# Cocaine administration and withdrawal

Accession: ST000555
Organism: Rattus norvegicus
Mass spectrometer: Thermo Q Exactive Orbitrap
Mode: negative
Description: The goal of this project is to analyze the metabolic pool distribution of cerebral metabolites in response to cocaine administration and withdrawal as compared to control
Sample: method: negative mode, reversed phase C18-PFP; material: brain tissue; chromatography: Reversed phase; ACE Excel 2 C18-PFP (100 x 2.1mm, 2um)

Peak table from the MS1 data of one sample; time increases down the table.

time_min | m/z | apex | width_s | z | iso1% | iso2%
5.66 | 383.1 | 7.4e3 | 6 | - | - | -
5.66 | 474.4 | 7.3e3 | 7 | - | - | -
5.66 | 822.1 | 6.9e3 | 6 | - | - | -
5.66 | 455.5 | 6.4e3 | 3 | - | - | -
5.66 | 377.0 | 5.8e3 | 4 | - | - | -
5.67 | 257.3 | 3.0e4 | 2 | - | - | -
5.67 | 659.7 | 2.3e4 | 8 | - | - | -
5.67 | 656.2 | 2.1e4 | 5 | - | - | -
5.67 | 689.6 | 1.6e4 | 6 | - | - | -
5.67 | 543.9 | 1.6e4 | 3 | - | - | -
5.67 | 658.3 | 1.3e4 | 7 | - | - | -
5.67 | 113.0 | 1.3e4 | 33 | - | - | -
5.67 | 339.3 | 1.3e4 | 3 | - | - | -
5.67 | 973.2 | 1.1e4 | 2 | - | - | -
5.67 | 667.0 | 1.0e4 | 3 | - | - | -
5.67 | 694.9 | 1.0e4 | 4 | - | - | -
5.67 | 498.6 | 9.7e3 | 5 | - | - | -
5.67 | 772.0 | 9.1e3 | 6 | - | - | -
5.67 | 788.3 | 8.4e3 | 3 | - | - | -
5.67 | 829.8 | 7.2e3 | 6 | - | - | -
5.67 | 993.8 | 7.2e3 | 3 | - | - | -
5.67 | 858.3 | 6.9e3 | 2 | - | - | -
5.67 | 349.3 | 6.7e3 | 4 | - | - | -
5.67 | 929.1 | 6.4e3 | 4 | - | - | -
5.67 | 969.8 | 6.1e3 | 3 | - | - | -
5.67 | 991.3 | 6.0e3 | 3 | - | - | -
5.68 | 675.8 | 1.5e4 | 5 | - | - | -
5.68 | 974.3 | 1.3e4 | 3 | - | - | -
5.68 | 936.1 | 1.3e4 | 4 | - | - | -
5.68 | 913.1 | 1.2e4 | 3 | - | - | -
5.68 | 959.9 | 1.1e4 | 5 | - | - | -
5.68 | 737.5 | 1.1e4 | 8 | - | - | -
5.68 | 681.8 | 9.8e3 | 5 | - | - | -
5.68 | 407.3 | 9.3e3 | 2 | - | - | -
5.68 | 577.4 | 8.5e3 | 7 | - | - | -
5.68 | 724.3 | 7.7e3 | 2 | - | - | -
5.68 | 892.6 | 7.4e3 | 5 | - | - | -
5.68 | 367.5 | 6.7e3 | 6 | - | - | -
5.68 | 869.6 | 6.1e3 | 8 | - | - | -
5.68 | 634.7 | 1.6e4 | 37 | - | - | -
5.68 | 676.7 | 1.2e4 | 5 | - | - | -
5.68 | 820.4 | 1.2e4 | 8 | - | - | -
5.68 | 633.7 | 9.8e3 | 4 | - | - | -
5.68 | 807.3 | 9.5e3 | 3 | - | - | -
5.68 | 708.9 | 9.0e3 | 6 | - | - | -
5.68 | 962.3 | 9.0e3 | 5 | - | - | -
5.68 | 754.9 | 7.6e3 | 4 | - | - | -
5.68 | 408.4 | 7.0e3 | 4 | - | - | -
5.68 | 783.9 | 6.8e3 | 4 | - | - | -
5.68 | 947.0 | 6.5e3 | 9 | - | - | -
5.68 | 786.6 | 5.9e3 | 4 | - | - | -
5.69 | 535.8 | 1.5e4 | 3 | - | - | -
5.69 | 885.6 | 1.4e4 | 4 | - | - | -
5.69 | 979.8 | 1.1e4 | 2 | - | - | -
5.69 | 824.4 | 9.8e3 | 3 | - | - | -
5.69 | 983.1 | 9.3e3 | 1 | - | - | -
5.69 | 395.1 | 6.3e3 | 4 | - | - | -
5.69 | 857.4 | 5.8e3 | 4 | - | - | -
5.70 | 773.6 | 3.6e4 | 11 | - | - | -
5.70 | 836.7 | 1.5e4 | 4 | - | - | -
5.70 | 790.6 | 1.3e4 | 4 | 1 | 76 | -
5.70 | 941.8 | 1.1e4 | 7 | - | - | -
5.70 | 932.4 | 1.1e4 | 5 | - | - | -
5.70 | 369.3 | 1.0e4 | 6 | - | - | -
5.70 | 968.2 | 1.0e4 | 6 | - | - | -
5.70 | 963.2 | 1.0e4 | 4 | - | - | -
5.70 | 817.5 | 9.6e3 | 7 | - | - | -
5.70 | 743.7 | 8.9e3 | 5 | - | - | -
5.70 | 398.8 | 8.5e3 | 6 | - | - | -
5.70 | 558.0 | 8.5e3 | 7 | - | - | -
5.70 | 845.6 | 7.7e3 | 4 | - | - | -
5.70 | 358.4 | 7.3e3 | 4 | - | - | -
5.70 | 531.5 | 7.1e3 | 7 | - | - | -
5.70 | 293.3 | 6.9e3 | 6 | - | - | -
5.71 | 901.3 | 3.6e4 | 15 | - | - | -
5.71 | 860.7 | 3.0e4 | 5 | - | - | -
5.71 | 580.3 | 2.8e4 | 3 | - | - | -
5.71 | 944.2 | 1.7e4 | 4 | - | - | -
5.71 | 653.3 | 1.6e4 | 6 | - | - | -
5.71 | 988.8 | 1.3e4 | 3 | - | - | -
5.71 | 852.3 | 9.7e3 | 3 | - | - | -
5.71 | 961.9 | 9.6e3 | 10 | - | - | -
5.71 | 758.4 | 8.5e3 | 6 | - | - | -
5.71 | 578.7 | 8.2e3 | 3 | - | - | -
5.71 | 986.7 | 8.0e3 | 5 | - | - | -
5.71 | 601.7 | 7.6e3 | 2 | - | - | -
5.71 | 847.5 | 7.2e3 | 4 | - | - | -
5.71 | 881.3 | 7.2e3 | 4 | - | - | -
5.71 | 465.4 | 6.6e3 | 3 | - | - | -
5.71 | 723.1 | 6.2e3 | 5 | - | - | -
5.71 | 602.5 | 6.2e3 | 6 | - | - | -
5.71 | 251.2 | 1.8e4 | 5 | - | - | -
5.71 | 964.4 | 1.7e4 | 5 | - | - | -
5.71 | 917.4 | 1.3e4 | 7 | - | - | -
5.71 | 977.4 | 1.1e4 | 7 | 1 | 84 | -
5.71 | 795.3 | 1.0e4 | 3 | - | - | -
5.71 | 911.4 | 1.0e4 | 6 | - | - | -
5.71 | 746.6 | 9.8e3 | 3 | - | - | -
5.71 | 802.0 | 9.7e3 | 8 | - | - | -
5.71 | 938.2 | 9.6e3 | 3 | - | - | -
5.71 | 698.7 | 9.4e3 | 7 | - | - | -
5.71 | 799.6 | 7.6e3 | 4 | - | - | -
5.71 | 734.6 | 7.2e3 | 2 | - | - | -
5.71 | 801.0 | 6.8e3 | 4 | - | - | -
5.71 | 681.2 | 6.4e3 | 8 | - | - | -
5.72 | 900.7 | 2.4e4 | 3 | - | - | -
5.72 | 245.2 | 1.4e4 | 2 | - | - | -
5.72 | 975.0 | 1.1e4 | 6 | - | - | -
5.72 | 870.8 | 1.1e4 | 2 | - | - | -
5.72 | 943.2 | 8.9e3 | 9 | - | - | -
5.72 | 552.6 | 7.1e3 | 4 | - | - | -
5.73 | 877.2 | 3.3e4 | 11 | - | - | -
5.73 | 543.4 | 2.5e4 | 3 | 1 | 52 | -
5.73 | 886.1 | 2.3e4 | 4 | - | - | -
5.73 | 956.3 | 1.6e4 | 2 | - | - | -
5.73 | 335.4 | 1.5e4 | 3 | - | - | -
5.73 | 626.7 | 1.2e4 | 2 | - | - | -
5.74 | 543.9 | 3.5e4 | 2 | - | - | -
5.74 | 575.7 | 2.6e4 | 4 | - | - | -
5.74 | 300.3 | 1.6e4 | 2 | - | - | -
5.74 | 546.3 | 1.2e4 | 1 | - | - | -
5.74 | 707.0 | 1.0e4 | 3 | - | - | -
5.74 | 607.9 | 6.2e3 | 4 | - | - | -
5.74 | 631.9 | 2.4e4 | 3 | - | - | -
5.74 | 667.5 | 1.6e4 | 4 | - | - | -
5.74 | 575.3 | 1.4e4 | 3 | - | - | -
5.74 | 395.4 | 1.2e4 | 3 | - | - | -
5.74 | 404.4 | 1.1e4 | 12 | - | - | -
5.74 | 520.5 | 8.4e3 | 7 | - | - | -
5.74 | 809.3 | 7.9e3 | 2 | - | - | -
5.74 | 616.6 | 7.1e3 | 6 | - | - | -
5.74 | 371.1 | 6.4e3 | 4 | - | - | -
5.74 | 443.3 | 5.7e3 | 4 | - | - | -
5.75 | 560.6 | 3.6e4 | 14 | - | - | -
5.75 | 536.3 | 2.4e4 | 4 | - | - | -
5.75 | 676.2 | 1.6e4 | 3 | - | - | -
5.75 | 588.4 | 1.3e4 | 2 | - | - | -
5.75 | 709.6 | 1.2e4 | 3 | - | - | -
5.75 | 937.4 | 1.2e4 | 4 | - | - | -
5.75 | 578.4 | 1.1e4 | 3 | - | - | -
5.75 | 680.1 | 7.6e3 | 5 | - | - | -
5.75 | 615.1 | 6.6e3 | 5 | - | - | -
5.75 | 754.3 | 5.7e3 | 3 | - | - | -
5.76 | 903.3 | 2.6e4 | 27 | - | - | -
5.76 | 732.6 | 1.7e4 | 5 | - | - | -
5.76 | 820.1 | 1.4e4 | 9 | - | - | -
5.76 | 666.6 | 1.3e4 | 3 | - | - | -
5.76 | 620.9 | 9.9e3 | 2 | - | - | -
5.76 | 337.3 | 9.6e3 | 4 | - | - | -
5.76 | 815.4 | 5.7e3 | 3 | - | - | -
5.76 | 693.6 | 3.9e4 | 6 | - | - | -
5.76 | 656.1 | 2.5e4 | 2 | - | - | -
5.76 | 659.2 | 2.2e4 | 4 | - | - | -
5.76 | 336.5 | 2.1e4 | 3 | - | - | -
5.76 | 819.4 | 1.7e4 | 3 | - | - | -
5.76 | 960.3 | 1.3e4 | 6 | - | - | -
5.76 | 633.5 | 1.0e4 | 3 | - | - | -
5.76 | 985.1 | 1.0e4 | 3 | - | - | -
5.76 | 400.5 | 8.5e3 | 4 | - | - | -
5.76 | 577.1 | 6.9e3 | 5 | - | - | -
5.76 | 625.4 | 6.8e3 | 10 | - | - | -
5.76 | 611.2 | 6.7e3 | 3 | - | - | -
5.76 | 457.3 | 6.5e3 | 3 | - | - | -
5.76 | 952.6 | 6.4e3 | 5 | - | - | -
5.76 | 181.1 | 6.2e3 | 2 | - | - | -
5.76 | 352.4 | 6.1e3 | 4 | - | - | -
5.77 | 774.7 | 2.3e4 | 11 | 1 | 55 | -
5.77 | 673.6 | 1.8e4 | 6 | - | - | -
5.77 | 496.5 | 1.8e4 | 2 | 1 | 46 | -
5.77 | 772.3 | 1.2e4 | 6 | - | - | -
5.77 | 965.7 | 1.1e4 | 4 | 1 | 68 | -
5.77 | 710.6 | 1.0e4 | 3 | - | - | -
5.77 | 549.8 | 8.6e3 | 6 | - | - | -
5.77 | 381.2 | 8.1e3 | 7 | - | - | -
5.77 | 955.5 | 8.0e3 | 3 | - | - | -
5.77 | 366.4 | 5.8e3 | 3 | - | - | -
5.77 | 721.2 | 5.7e3 | 3 | - | - | -
5.78 | 564.3 | 2.6e4 | 3 | 1 | 36 | 19
5.78 | 602.1 | 1.9e4 | 2 | - | - | -
5.78 | 466.4 | 1.0e4 | 3 | - | - | -
5.78 | 183.2 | 1.0e4 | 6 | - | - | -
5.78 | 813.6 | 9.9e3 | 4 | - | - | -
5.78 | 554.4 | 9.2e3 | 3 | - | - | -
5.78 | 702.7 | 8.1e3 | 8 | - | - | -
5.78 | 842.3 | 7.9e3 | 10 | - | - | -
5.78 | 804.3 | 6.7e3 | 2 | - | - | -
5.79 | 859.6 | 3.8e4 | 7 | - | - | -
5.79 | 375.3 | 3.7e4 | 3 | - | - | -
5.79 | 663.8 | 3.5e4 | 2 | 1 | 38 | -
5.79 | 323.4 | 2.1e4 | 2 | 1 | 33 | -
5.79 | 730.6 | 1.9e4 | 9 | - | - | -
5.79 | 433.3 | 1.8e4 | 4 | - | - | -
5.79 | 926.5 | 1.2e4 | 3 | - | - | -
5.79 | 326.4 | 1.2e4 | 6 | - | - | -
5.79 | 686.3 | 1.2e4 | 4 | - | - | -
5.79 | 878.4 | 1.1e4 | 7 | - | - | -
5.79 | 924.2 | 1.1e4 | 4 | - | - | -
5.79 | 969.4 | 1.1e4 | 6 | - | - | -
5.79 | 923.5 | 1.1e4 | 5 | - | - | -
5.79 | 885.3 | 9.8e3 | 3 | - | - | -
